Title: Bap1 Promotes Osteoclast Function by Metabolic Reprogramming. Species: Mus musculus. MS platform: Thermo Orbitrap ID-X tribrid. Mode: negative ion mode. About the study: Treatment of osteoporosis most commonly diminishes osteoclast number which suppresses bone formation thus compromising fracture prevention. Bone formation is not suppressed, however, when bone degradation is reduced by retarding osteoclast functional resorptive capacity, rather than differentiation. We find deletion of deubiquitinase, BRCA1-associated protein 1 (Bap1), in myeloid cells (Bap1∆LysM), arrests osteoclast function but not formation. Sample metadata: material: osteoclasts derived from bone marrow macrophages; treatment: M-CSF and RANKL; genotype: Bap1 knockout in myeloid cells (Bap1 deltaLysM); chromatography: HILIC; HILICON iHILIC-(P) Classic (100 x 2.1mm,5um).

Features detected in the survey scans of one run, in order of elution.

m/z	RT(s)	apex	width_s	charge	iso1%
91.030	266	1.7e4	15	-	-
335.110	266	1.7e4	5	-	-
123.902	266	1.5e4	15	-	-
191.056	266	1.4e4	11	-	-
357.087	266	1.2e4	5	-	-
130.051	266	1.0e4	69	-	-
141.030	266	1.0e4	7	-	-
144.030	266	9.5e3	12	-	-
152.996	266	9.2e3	11	-	-
135.033	266	7.9e3	5	-	-
161.057	266	6.8e3	9	-	-
152.012	266	6.8e3	9	-	-
332.146	266	6.7e3	9	-	-
171.041	266	5.9e3	7	-	-
307.115	266	5.5e3	7	-	-
229.072	266	5.2e3	7	-	-
133.052	266	4.9e3	16	-	-
322.060	266	4.8e3	7	-	-
215.093	266	4.8e3	20	-	-
158.082	266	4.4e3	56	-	-
222.044	266	4.4e3	7	-	-
143.046	266	4.4e3	9	-	-
373.173	266	4.3e3	14	-	-
134.061	266	4.0e3	20	-	-
217.108	266	3.9e3	14	-	-
141.021	266	3.9e3	20	-	-
169.834	266	3.6e3	11	-	-
197.808	266	3.4e3	9	-	-
236.078	266	3.3e3	7	-	-
138.020	266	3.1e3	14	-	-
222.098	266	3.0e3	11	-	-
231.087	266	3.0e3	25	-	-
99.009	266	3.0e3	27	-	-
156.946	266	2.5e3	13	-	-
398.113	266	2.4e3	13	-	-
195.811	266	2.4e3	7	-	-
156.030	266	2.3e3	36	-	-
245.103	266	2.3e3	25	-	-
284.125	266	2.1e3	14	-	-
213.077	266	2.0e3	27	-	-
140.046	266	2.0e3	38	-	-
277.129	266	1.9e3	27	-	-
131.036	266	1.8e3	13	-	-
306.083	266	1.8e3	11	-	-
152.019	268	3.2e4	5	-	-
151.061	268	1.8e4	11	-	-
253.047	268	1.0e4	14	-	-
144.045	268	4.3e3	11	-	-
316.981	268	4.2e3	9	-	-
144.067	268	4.0e3	42	-	-
257.240	268	3.1e3	18	-	-
155.071	268	3.0e3	18	-	-
72.993	268	1.8e3	20	-	-
229.108	268	1.6e3	40	-	-
155.002	270	3.8e4	13	-	-
91.030	270	2.7e4	16	-	-
173.082	270	2.3e4	9	-	-
116.051	270	1.5e4	9	-	-
185.013	270	9.0e3	7	-	-
225.065	270	4.6e3	7	-	-
142.066	270	4.4e3	9	-	-
571.127	270	3.6e3	7	-	-
213.150	270	2.8e3	9	-	-
201.113	270	2.5e3	33	-	-
69.009	270	2.4e3	27	-	-
169.087	270	2.2e3	23	-	-
83.014	270	1.8e3	21	-	-
148.061	270	1.3e3	7	-	-
114.936	272	2.3e4	12	-	-
87.009	272	1.5e4	65	-	-
300.040	272	1.4e4	7	-	-
215.056	272	6.6e3	12	-	-
174.957	272	4.6e3	26	-	-
141.021	272	4.3e3	11	-	-
245.052	272	4.0e3	11	-	-
253.087	272	2.9e3	14	-	-
241.108	272	1.8e3	23	-	-
220.083	272	1.8e3	7	-	-
152.019	273	3.5e4	9	2	12
74.025	273	3.2e4	43	-	-
157.098	273	2.6e4	9	-	-
116.928	273	1.6e4	16	-	-
100.986	273	1.2e4	30	-	-
305.037	273	1.2e4	14	-	-
117.031	273	9.0e3	7	-	-
369.087	273	7.6e3	7	-	-
271.057	273	6.1e3	14	-	-
162.045	273	4.0e3	7	-	-
235.954	273	3.4e3	14	-	-
374.103	273	3.1e3	14	-	-
146.082	273	3.1e3	9	-	-
352.064	273	3.1e3	9	-	-
185.118	273	2.5e3	20	-	-
108.045	273	2.5e3	29	-	-
170.082	273	2.3e3	27	-	-
116.959	273	2.1e3	20	-	-
299.202	273	2.0e3	18	-	-
169.062	273	1.7e3	21	-	-
137.940	273	1.4e3	18	-	-
99.020	275	2.0e4	23	-	-
154.947	275	9.9e3	32	-	-
184.109	275	9.4e3	9	-	-
152.535	275	9.4e3	11	-	-
172.958	275	9.3e3	23	-	-
196.074	275	6.4e3	7	-	-
420.145	275	5.2e3	13	-	-
110.036	275	4.3e3	14	-	-
336.898	275	2.8e3	13	-	-
132.057	275	2.7e3	27	-	-
149.047	275	2.4e3	31	-	-
87.004	275	2.1e3	20	-	-
148.052	275	2.1e3	23	-	-
186.114	275	2.0e3	27	-	-
112.004	275	1.9e3	7	-	-
111.045	275	1.6e3	16	-	-
151.042	275	1.2e3	9	-	-
340.045	277	3.1e4	9	-	-
306.077	277	2.2e4	13	-	-
101.024	277	1.9e4	14	-	-
131.046	277	7.7e3	13	-	-
169.519	277	6.3e3	7	-	-
193.072	277	5.3e3	9	-	-
171.066	277	4.5e3	29	-	-
299.025	277	3.9e3	9	-	-
426.995	277	3.1e3	5	-	-
201.077	277	3.0e3	30	-	-
117.929	277	2.2e3	21	-	-
201.052	277	2.0e3	11	-	-
79.030	277	1.8e3	18	-	-
140.072	277	1.8e3	25	-	-
90.028	277	1.8e3	36	-	-
227.129	277	1.5e3	12	-	-
129.092	277	1.4e3	11	-	-
97.066	277	1.2e3	9	-	-
179.997	279	2.2e4	12	1	10
198.008	279	2.2e4	11	-	-
75.009	279	1.8e4	7	-	-
194.906	279	1.6e4	21	-	-
204.034	279	3.4e3	16	-	-
238.109	279	3.4e3	32	-	-
272.883	279	2.6e3	16	-	-
153.067	279	2.0e3	27	-	-
211.028	279	1.6e3	16	-	-
185.155	279	1.5e3	13	-	-
336.327	279	1.3e3	11	-	-
269.014	281	1.4e4	9	-	-
166.044	281	1.3e4	7	-	-
219.099	281	1.2e4	12	-	-
255.075	281	5.1e3	9	-	-
246.017	281	4.0e3	19	-	-
173.045	281	3.6e3	21	-	-
189.077	281	2.9e3	25	-	-
154.062	281	2.7e3	21	-	-
165.044	281	2.3e3	9	-	-
138.987	281	1.9e3	21	-	-
353.090	282	1.7e4	9	-	-
288.120	282	1.4e4	11	-	-
346.991	282	9.4e3	7	-	-
170.997	282	6.7e3	28	-	-
352.093	282	5.0e3	7	-	-
216.063	282	4.6e3	7	-	-
188.068	282	3.4e3	11	-	-
88.988	282	3.4e3	11	-	-
195.906	282	2.7e3	18	-	-
129.030	282	2.7e3	23	-	-
359.157	282	2.5e3	18	-	-
158.036	282	1.3e3	16	-	-
179.056	284	3.9e4	7	-	-
157.036	284	2.1e4	11	-	-
143.035	284	1.7e4	24	-	-
242.080	284	1.7e4	9	-	-
217.030	284	1.6e4	11	-	-
131.035	284	1.3e4	7	-	-
242.052	284	1.2e4	11	-	-
211.001	284	1.1e4	9	-	-
283.030	284	7.2e3	11	-	-
361.007	284	7.1e3	9	-	-
348.087	284	5.4e3	16	-	-
272.089	284	4.4e3	18	-	-
145.062	284	2.3e3	9	-	-
227.165	284	1.8e3	18	-	-
87.009	286	3.7e4	11	-	-
101.024	286	3.0e4	28	-	-
367.105	286	2.3e4	9	-	-
113.024	286	1.6e4	16	-	-
161.045	286	1.6e4	21	-	-
71.014	286	1.2e4	19	-	-
178.040	286	5.8e3	9	-	-
96.985	286	5.0e3	40	-	-
482.065	286	4.2e3	7	-	-
175.061	286	4.0e3	9	-	-
136.052	286	2.7e3	32	-	-
153.017	286	2.6e3	18	-	-
250.039	286	2.5e3	21	-	-
344.040	286	2.3e3	7	-	-
103.999	286	1.5e3	9	-	-
784.154	288	1.6e4	16	-	-
784.144	288	1.4e4	12	-	-
190.018	288	8.2e3	19	-	-
158.046	288	8.1e3	12	-	-
